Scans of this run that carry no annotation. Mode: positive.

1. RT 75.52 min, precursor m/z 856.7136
strong (>30%): 183.9740
medium (5-30%): 839.0512 796.8721 838.4123 797.6597
weak (<5%): 599.8068 600.7454 808.8233

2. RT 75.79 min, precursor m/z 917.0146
strong (>30%): 900.1605 898.9896
medium (5-30%): 832.7655 882.0036 617.5739 821.1851 856.9373 810.7380 831.7566 563.7106 754.7076 589.5017 859.1492 783.8449

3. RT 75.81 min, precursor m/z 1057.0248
strong (>30%): 1040.1873 1039.0853
medium (5-30%): 673.7494 761.9378 1021.0237 919.0731 978.8978 762.9632 592.7551 685.6896 451.3880 1037.9384 996.8723 576.5789

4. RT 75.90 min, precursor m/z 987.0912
strong (>30%): 970.0299 969.0439
medium (5-30%): 687.6329 952.0427 603.6444 929.4933 926.8036 424.9507 940.4346 381.1060 554.7031 688.4135 931.2951 854.7461

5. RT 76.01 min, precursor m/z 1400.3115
strong (>30%): 1383.4536 1382.4915
medium (5-30%): 1372.6947 1312.3656 931.0659 816.8615 1273.0529 311.3825 1289.2469 1227.3536 768.0966 682.6823 1109.1866 345.2786

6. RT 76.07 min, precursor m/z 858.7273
strong (>30%): 183.9712
medium (5-30%): 840.6234 594.5228 799.5716
weak (<5%): 841.7767 184.9660

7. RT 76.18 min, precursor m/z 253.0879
strong (>30%): 210.9702 235.1896 192.9807 194.9352
medium (5-30%): 59.0534 236.1660 196.1986 151.0704
weak (<5%): 168.9813 197.1891 175.1482 207.2480 209.2472 217.1722

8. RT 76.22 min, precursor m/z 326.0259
strong (>30%): 308.3141
medium (5-30%): 266.0499 309.2302 268.2418 267.0721 307.3381 290.2880 270.2690 251.1549 291.2249 135.0781
weak (<5%): 280.2208 184.2031 252.2095

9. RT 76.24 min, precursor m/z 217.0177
strong (>30%): 157.1106 173.1350 199.2457 155.0723
medium (5-30%): 114.0961 175.1821 98.9609 115.1350
weak (<5%): 158.0274 121.1086 158.9341

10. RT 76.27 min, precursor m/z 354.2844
strong (>30%): 102.9960 175.0312
medium (5-30%): 336.2503 337.2544
weak (<5%): 294.1822

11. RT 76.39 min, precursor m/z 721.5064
strong (>30%): 356.4246
medium (5-30%): 703.7878 183.9759 661.4008 702.7453 704.8079
weak (<5%): 679.6458 580.7188 185.0633 700.9418 597.6367 674.9066 658.4850

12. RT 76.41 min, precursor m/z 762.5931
strong (>30%): 183.9702
medium (5-30%): 663.5256 185.0143 272.1891 745.7161 744.6373 186.0471 607.5460 702.7740 378.3741 677.4245 506.2912 717.8630
weak (<5%): 338.3386

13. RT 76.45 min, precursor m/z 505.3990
strong (>30%): 487.5037 488.3619 496.8990
medium (5-30%): 447.4030 445.4173 469.5142 379.2856 429.3497 463.4706 401.4265 431.5266 489.3046 417.4343 239.1992

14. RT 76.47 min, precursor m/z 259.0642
strong (>30%): 241.0875 242.2058
medium (5-30%): 199.2204 217.1826 216.0611 213.1243 183.0982 151.1869 158.1765 199.9403 161.0628 215.2333
weak (<5%): 173.0907 214.2442

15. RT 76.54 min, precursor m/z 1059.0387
strong (>30%): 1042.1499 1040.8943 1023.0320 1023.8836 974.3511 999.1696
medium (5-30%): 1036.1741 638.1094 949.0309 776.8661 901.8887 734.8729 381.2993 1017.1680

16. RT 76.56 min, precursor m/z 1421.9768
strong (>30%): 1403.9348 1386.5940 1362.2538
medium (5-30%): 1060.8722 1348.0619 1276.0093 1333.0854 1070.1252 659.5312 797.8618 1050.4563 1306.3270 875.7031 1363.4812

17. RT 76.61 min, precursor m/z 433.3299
strong (>30%): 275.1545 141.0595 289.1411 415.3679 127.1357 85.0967 307.2430 416.3409 323.0144 321.1114
medium (5-30%): 149.0724 293.1773 99.0433 373.3965

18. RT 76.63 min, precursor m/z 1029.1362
strong (>30%): 1029.1323 1011.0852 1012.0590
medium (5-30%): 967.4550 918.9935 882.9350 867.9814 965.7134 944.6778 864.8647 961.3578 575.3671 295.3534 999.0794

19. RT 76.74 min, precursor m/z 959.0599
strong (>30%): 959.0620 941.9651 940.9352
medium (5-30%): 659.7300 898.6516 796.7158 874.6726 899.6310 631.6423 576.5145 648.1702 771.7938 924.9508 699.2231

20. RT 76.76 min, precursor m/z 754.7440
strong (>30%): 695.6664 392.4192 613.7169 393.4113 736.6584 696.6025 737.7969
medium (5-30%): 363.3920 571.6578 711.7269 361.3875 719.7272 364.4405 643.0853

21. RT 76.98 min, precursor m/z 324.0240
strong (>30%): 306.2862 264.2201
medium (5-30%): 307.1971 288.3398 265.1630 289.2456 266.1902 282.2123 254.1753 208.1373 238.2104 263.1949 170.1539 85.0714

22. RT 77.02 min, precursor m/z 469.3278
strong (>30%): 451.2552 329.2376 409.1152
medium (5-30%): 460.4794 452.5215 339.2330 427.2183 411.2141 213.0526 433.2269 337.3082 330.1600 203.1005 395.2053

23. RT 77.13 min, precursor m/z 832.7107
strong (>30%): 183.9902
medium (5-30%): 773.7076 816.0294 815.1147 184.9640 355.0467
weak (<5%): 772.9749 356.0466 649.6631 387.7282

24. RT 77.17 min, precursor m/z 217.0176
strong (>30%): 157.1565 199.1237 173.0878
medium (5-30%): 155.0672 171.2179 185.0520 180.1648 147.0874 133.0910 159.0729 174.1507 181.0901 131.0236 200.0726

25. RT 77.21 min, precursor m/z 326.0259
strong (>30%): 308.3173 266.1381 307.3751 309.3052 267.2185
medium (5-30%): 291.2607 284.1206 208.1283 265.2059 214.2307 279.7956 111.0365 282.1761 285.1938

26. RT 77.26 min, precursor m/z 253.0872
strong (>30%): 210.9927 235.1786 193.0873
medium (5-30%): 207.1961 236.2450 169.0830 195.1416 151.0223 217.2026 155.1392 109.0742
weak (<5%): 59.0544 123.0516 137.0716

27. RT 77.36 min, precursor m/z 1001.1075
strong (>30%): 982.9376 964.9725 984.0321 941.2089 796.7268
medium (5-30%): 939.9247 838.7817 701.2513 784.6890 991.6537 881.2354 926.9191 971.2227 948.1898

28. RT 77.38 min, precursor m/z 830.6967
strong (>30%): 183.9694
medium (5-30%): 689.8635 771.6795 812.8904 770.7656 787.6974
weak (<5%): 813.7878 812.1632 446.4369 669.2452

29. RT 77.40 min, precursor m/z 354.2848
strong (>30%): 103.0443 175.0081 337.3326
medium (5-30%): 336.3230 335.7021
weak (<5%): 308.3383 280.2079 318.3642 294.2100 312.1831

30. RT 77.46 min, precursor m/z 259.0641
strong (>30%): 241.1787 217.0338 242.1197 199.1956 177.1734
medium (5-30%): 157.0000 216.1918 213.0721 163.1321 113.0393 164.9417 232.2696 185.0760 120.9263

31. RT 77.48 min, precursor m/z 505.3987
strong (>30%): 487.4402
medium (5-30%): 497.1838 488.5398 447.3135 445.3774 429.3828 461.3802 496.1773 459.4477 273.1963 469.5089
weak (<5%): 489.3910 443.4361 470.5276

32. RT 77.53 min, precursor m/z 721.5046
strong (>30%): 703.7594 184.0578 567.8000 661.6880 704.5330 580.7397
medium (5-30%): 663.0623 566.7063 633.0372 647.7174 703.0658 352.4286 665.0075 664.1407

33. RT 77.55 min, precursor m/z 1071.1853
strong (>30%): 1053.9991 1053.0157 1054.7881 986.3591
medium (5-30%): 869.9272 799.8372 793.6116 1044.9581 782.8199 920.9084 896.9503 365.3567 952.8404 1005.1326

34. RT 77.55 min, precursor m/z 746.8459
strong (>30%): 746.8456 184.0731
weak (<5%): 703.4673 605.5497

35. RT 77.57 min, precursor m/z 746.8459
strong (>30%): 183.9917 605.6774 703.4724
medium (5-30%): 704.6093 729.6146 728.7958 606.6593 623.5372 686.6155 624.7221

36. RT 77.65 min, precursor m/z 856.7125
strong (>30%): 184.0072 797.6535
medium (5-30%): 796.6130 600.6149 599.5471 839.0287 771.5082 798.7015 838.2175 839.7940 592.5975
weak (<5%): 769.1954 573.6217 572.7764

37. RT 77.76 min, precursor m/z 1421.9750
strong (>30%): 1336.8271 1403.2540 1371.9714 1361.4572 1375.4734 822.2848 1377.3657 1003.2672 1263.5582 1320.4642 964.9553 875.9373 1404.1000 1260.1891

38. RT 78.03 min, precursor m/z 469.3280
strong (>30%): 329.2487 451.5448 450.9110 409.3998
medium (5-30%): 452.4889 411.3647 433.3937 330.2726 434.4450 339.2660 381.2817 416.4436 355.3068 357.4008

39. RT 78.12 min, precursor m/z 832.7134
strong (>30%): 183.9915
medium (5-30%): 300.3600 773.6461 814.8630 355.0705 789.3144
weak (<5%): 747.6648 691.8406 338.3984 815.7570 594.6570 649.7327

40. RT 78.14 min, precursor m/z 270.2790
strong (>30%): 252.2407 253.2032 210.1237
medium (5-30%): 211.2211 228.2373 212.1149 125.0205 200.1328 234.2894 166.1512 189.1762 192.9388 222.2584 196.1489

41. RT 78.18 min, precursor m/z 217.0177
strong (>30%): 157.1341 155.0436 199.1237 173.1208 158.1926
medium (5-30%): 200.2281 147.1289 173.7874 133.0522 115.0943 131.1711 111.0832 156.0326 131.9483

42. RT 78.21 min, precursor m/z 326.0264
strong (>30%): 266.9893 266.0052 224.9788
weak (<5%): 223.9777 233.0360 222.9942

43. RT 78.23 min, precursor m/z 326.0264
strong (>30%): 308.2679 265.9940 309.3026
medium (5-30%): 267.1346 268.2185 284.2321 290.2777 251.1328 155.0364 282.3163 197.1141 205.1308 183.0836 230.0195

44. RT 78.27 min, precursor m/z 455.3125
strong (>30%): 437.2913 438.3770 395.2018
medium (5-30%): 397.1786 370.9868 447.4456 381.3450 267.1532 370.0582 425.9149 251.1098 373.2907 329.1487 358.8504

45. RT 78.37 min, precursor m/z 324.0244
strong (>30%): 306.2326 307.2842
medium (5-30%): 264.0955 265.0481 236.2050 263.2365 234.2957 266.0966 282.1945 267.2964 166.1742 268.1198 155.1283
weak (<5%): 181.2261

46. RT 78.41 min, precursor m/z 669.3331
strong (>30%): 610.9100 295.3076 651.6399 650.7266 652.5568 311.3635 283.3093
medium (5-30%): 611.7262 571.6590 609.5062 641.6780 339.9137 467.4696 542.5229

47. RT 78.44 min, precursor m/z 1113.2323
strong (>30%): 1096.2155 1053.1448 1054.8894 1070.4982 1079.2571
medium (5-30%): 1094.6414 995.8599 1053.8488 782.8798 1078.1708 1041.3008 950.3167 997.5502 888.9957

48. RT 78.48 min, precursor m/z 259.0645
strong (>30%): 241.2521 242.1406
medium (5-30%): 217.0988 213.1342 201.1574 218.0723 199.0955 203.0963 215.2014 123.1490 240.2979 135.0487 200.0326 163.0605

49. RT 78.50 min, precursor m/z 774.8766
strong (>30%): 774.8770
medium (5-30%): 184.0731
weak (<5%): 731.4987

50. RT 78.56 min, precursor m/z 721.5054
strong (>30%): 703.8139 184.0128 661.5513 704.8218 679.7735
medium (5-30%): 702.8418 663.5847 597.5195 598.5300 660.4444 466.7451 397.4586 623.5120 677.8702

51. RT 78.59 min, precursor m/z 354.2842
strong (>30%): 103.0388 175.1186 337.2736
medium (5-30%): 336.3716 319.2252
weak (<5%): 296.2343 182.0444

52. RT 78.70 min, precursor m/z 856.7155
strong (>30%): 183.9542 797.8258
medium (5-30%): 796.8412 771.6769 600.6608 838.9711 599.6878 838.0748 798.9276 839.9575 768.5745
weak (<5%): 573.6623 813.8243 592.6132

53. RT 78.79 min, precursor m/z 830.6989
strong (>30%): 183.9942
medium (5-30%): 689.7378 813.0018 771.6071 647.7131
weak (<5%): 787.8169 812.0045 560.5495 566.6223 772.5087 770.7423 756.7946

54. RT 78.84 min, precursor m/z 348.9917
strong (>30%): 331.3191
medium (5-30%): 303.2564 233.1931 332.2414 291.2880 289.2657 287.2773 163.1400 247.1569 279.2489 271.3172 175.0592 135.1608 243.1583

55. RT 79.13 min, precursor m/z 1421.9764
strong (>30%): 847.7417 1336.9590 1388.8898 1404.2748 1403.6744 1226.4773 1110.1986 1360.8480 1181.1528 601.8281 1163.0355 1252.3868 1084.7057 973.8894

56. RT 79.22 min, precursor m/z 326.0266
strong (>30%): 308.2219 266.1266
medium (5-30%): 309.1990 307.2442 267.0074 284.2749 269.2112 268.1527 238.2102 183.1036 252.1678 251.2357 235.0295 170.1398

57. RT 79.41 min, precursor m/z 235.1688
strong (>30%): 192.9121 217.1365
medium (5-30%): 175.1747 179.1891 207.1783 206.0896 123.1024 138.9867 96.9483 156.9785
weak (<5%): 151.1333 153.0012 199.1695 138.0923

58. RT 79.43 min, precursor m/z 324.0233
strong (>30%): 306.2602 264.1363 307.2799 265.0998
medium (5-30%): 305.3076 152.1646 213.0930 234.1729 288.3059 266.2344 180.0586 250.2235 263.2854 235.1269

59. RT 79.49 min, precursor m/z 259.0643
strong (>30%): 241.1700 217.0789 199.1487 155.1696 156.9932
medium (5-30%): 242.1895 215.0936 197.1699 202.1186 185.0862 230.2529 123.1133 107.0219 224.2007

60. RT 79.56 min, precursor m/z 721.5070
strong (>30%): 703.6852 184.0983 661.5805 702.8757
medium (5-30%): 663.5066 660.3474 662.6935 675.6741 578.6694 677.2734 704.7103 435.4887 684.9262 534.5626

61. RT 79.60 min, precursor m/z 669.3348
strong (>30%): 651.8214 610.9652 283.2687 311.3468 650.7304
medium (5-30%): 652.6030 584.6969 545.5793 625.5846 544.6580 312.2986 609.4268 339.9861 608.7110

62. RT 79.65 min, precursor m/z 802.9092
strong (>30%): 802.9084
medium (5-30%): 184.0732

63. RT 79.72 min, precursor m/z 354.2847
strong (>30%): 102.9793 175.0695 337.2805
medium (5-30%): 336.3316
weak (<5%): 269.1823 267.0016 295.2598

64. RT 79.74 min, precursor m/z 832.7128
strong (>30%): 183.9599
medium (5-30%): 814.7908 773.6611 772.9052 747.4810 184.9246 815.8020
weak (<5%): 649.6296 756.6907 804.1105 691.7473 355.1265

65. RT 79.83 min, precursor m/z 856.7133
strong (>30%): 183.9593 797.7394
medium (5-30%): 838.8448 599.6322 600.6371 796.8057 573.6779 574.6136 572.6895 577.9944 771.6443
weak (<5%): 839.7778 770.6841 555.5438

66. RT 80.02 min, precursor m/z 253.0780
strong (>30%): 211.0865 235.2610 192.9899
medium (5-30%): 195.1414 217.2007 236.2850 175.1136 123.1663 169.1090 151.0707
weak (<5%): 134.9664 180.9970 127.0798 137.0694

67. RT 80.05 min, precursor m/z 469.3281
strong (>30%): 329.1805 451.4879
medium (5-30%): 409.2673 452.4684 410.3421 411.2729 450.6922 381.2799 395.2578 384.1477 433.4436 330.2489
weak (<5%): 391.4060 397.4154

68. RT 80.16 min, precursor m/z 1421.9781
strong (>30%): 1361.5634 1403.4991 1360.9557 943.6365 1339.8470 1404.6385 1372.6217 1247.3949 772.0512 853.2939 1059.0192 1065.4827 875.7198 1337.8217

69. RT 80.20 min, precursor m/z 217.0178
strong (>30%): 157.0800 173.0593 199.2071 155.0843
medium (5-30%): 161.1260 159.0576 175.2146 158.0121 130.0413 133.1159 111.1223
weak (<5%): 59.0307 140.0878 101.1066

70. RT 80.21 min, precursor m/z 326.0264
strong (>30%): 266.9891 266.0051 224.9787
weak (<5%): 223.9779 222.9940

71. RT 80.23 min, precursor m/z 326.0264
strong (>30%): 308.2569 266.2397 309.1473
medium (5-30%): 267.0964 307.3203 268.1379 238.1904 251.0835 291.3493 284.1252 294.2780 290.2026 280.2058 244.0125

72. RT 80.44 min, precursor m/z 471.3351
strong (>30%): 453.4836 454.4354 411.2364 397.3241
medium (5-30%): 413.3226 383.3625 330.2689 270.2831 386.2306 309.2322 387.1448 365.1028 462.3042 329.3092

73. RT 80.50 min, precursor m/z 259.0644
strong (>30%): 241.2036 217.0650 215.1805 199.1136
medium (5-30%): 242.1359 156.9080 81.0009 185.1914 143.0213 173.0896 223.0720 219.1541 147.0863 177.0449

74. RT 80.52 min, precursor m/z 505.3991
strong (>30%): 487.5464 445.3977 488.4261
medium (5-30%): 497.1532 496.4309 469.4924 389.4254 423.3342 361.4234 486.9163 431.3454 448.5114 446.4224 433.3396

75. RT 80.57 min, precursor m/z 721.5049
strong (>30%): 703.5910 184.0558 661.5223 704.4690
medium (5-30%): 663.6199 597.6490 686.2640 595.4633 702.7062 575.8025 469.1363 437.4128 675.5341 665.5099

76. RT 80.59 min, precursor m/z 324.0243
strong (>30%): 306.2499 264.3285 305.3460 265.1552
medium (5-30%): 307.2379 278.2651 288.2780 266.2405 168.0902 277.2892 199.2058 207.1710 195.0503 289.3409

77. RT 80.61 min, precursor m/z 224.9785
strong (>30%): 207.1789
medium (5-30%): 208.1486 179.2084 183.1181 155.0996 151.1811 189.1211 165.1018 168.1992 85.0929 167.1445
weak (<5%): 182.2253 154.1014 115.1281

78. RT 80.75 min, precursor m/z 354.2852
strong (>30%): 103.0114 175.0437
medium (5-30%): 337.3034 336.2979
weak (<5%): 294.0788

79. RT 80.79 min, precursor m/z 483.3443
strong (>30%): 465.4793 423.3425 466.4323
medium (5-30%): 425.2423 475.1083 401.2698 464.7753 399.2610 474.2562 330.2132 259.1087 329.2155 343.1946 195.0800

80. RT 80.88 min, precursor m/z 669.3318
strong (>30%): 651.6390 610.9053 295.3514 311.3345 283.2398 650.8024 652.3909
medium (5-30%): 660.2805 609.4280 611.7208 340.0851 544.5046 563.1594 427.0278

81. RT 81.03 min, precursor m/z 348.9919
strong (>30%): 331.2068
medium (5-30%): 289.1377 332.2348 313.1241 263.0396 340.3704 291.1904 261.1842 274.9963 246.9785 267.0648 285.1882 307.2313 264.0345

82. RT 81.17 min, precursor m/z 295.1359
strong (>30%): 277.1859
medium (5-30%): 259.2763 278.2486 221.1812 237.1313 235.1695 137.0742 253.1980 267.2005 179.0729 238.0625 236.1747
weak (<5%): 213.0657 231.1454

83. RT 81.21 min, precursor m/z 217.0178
strong (>30%): 156.9838 199.1024 173.0845 154.9727 200.1295
medium (5-30%): 147.0248 189.1145 182.0041 174.9130 153.0608 136.9823 109.0292
weak (<5%): 117.1490 171.0791

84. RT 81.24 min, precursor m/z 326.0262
strong (>30%): 308.2970 266.0455 266.9929
medium (5-30%): 307.3391 183.1891 281.2771 283.2038 180.2211 282.3351 290.3303 284.2980 280.2538 268.1855
weak (<5%): 245.0073

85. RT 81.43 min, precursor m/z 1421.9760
strong (>30%): 1336.9664 1097.1229 1380.1512 1304.3746 1404.4437 441.3530 821.6064 1412.7836 1348.5126 447.3767 1334.4640 1174.4839 876.7611
medium (5-30%): 1191.1871

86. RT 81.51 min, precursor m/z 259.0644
strong (>30%): 241.1985 199.0280 201.0681 218.0709 171.1200
medium (5-30%): 217.1085 211.1357 185.1154 156.9795 216.1149 159.1237 101.0756 204.8834 131.0265

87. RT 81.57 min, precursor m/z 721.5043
strong (>30%): 703.7646 184.0637 661.3633 702.9264 663.1363 685.7257
medium (5-30%): 463.2048 627.6481 437.2716 623.6779 704.7953 608.5726 637.2212 571.8768

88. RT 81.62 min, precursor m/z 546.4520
strong (>30%): 529.4545 528.5012
medium (5-30%): 447.3562 487.4472 486.4029 361.2979 458.6953 510.4769 537.6925 488.4173 461.1795 530.1477 448.3331 511.4441

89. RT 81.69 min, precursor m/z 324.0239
strong (>30%): 306.3232 264.1855
medium (5-30%): 265.1088 305.3267 307.2191 263.1469 255.1667 296.3189 282.2603 180.0242 266.1156 165.0357 268.2923 295.3047

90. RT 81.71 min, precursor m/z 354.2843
strong (>30%): 102.9766 175.0823 337.2293
medium (5-30%): 336.2513
weak (<5%): 296.2148

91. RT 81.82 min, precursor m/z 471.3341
strong (>30%): 453.3829 411.3049 454.4270 386.3083 413.2473
medium (5-30%): 389.1710 270.2787 397.4092 301.1452 255.3004 341.0403 330.1758 331.2146 371.2960

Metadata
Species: Homo sapiens
MS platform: LTQ Orbitrap Velos
Method: lipidomics, positive mode
Time: 3 hours
Material: Calu-3 2B4 cells
Treatment: mock infection
Project: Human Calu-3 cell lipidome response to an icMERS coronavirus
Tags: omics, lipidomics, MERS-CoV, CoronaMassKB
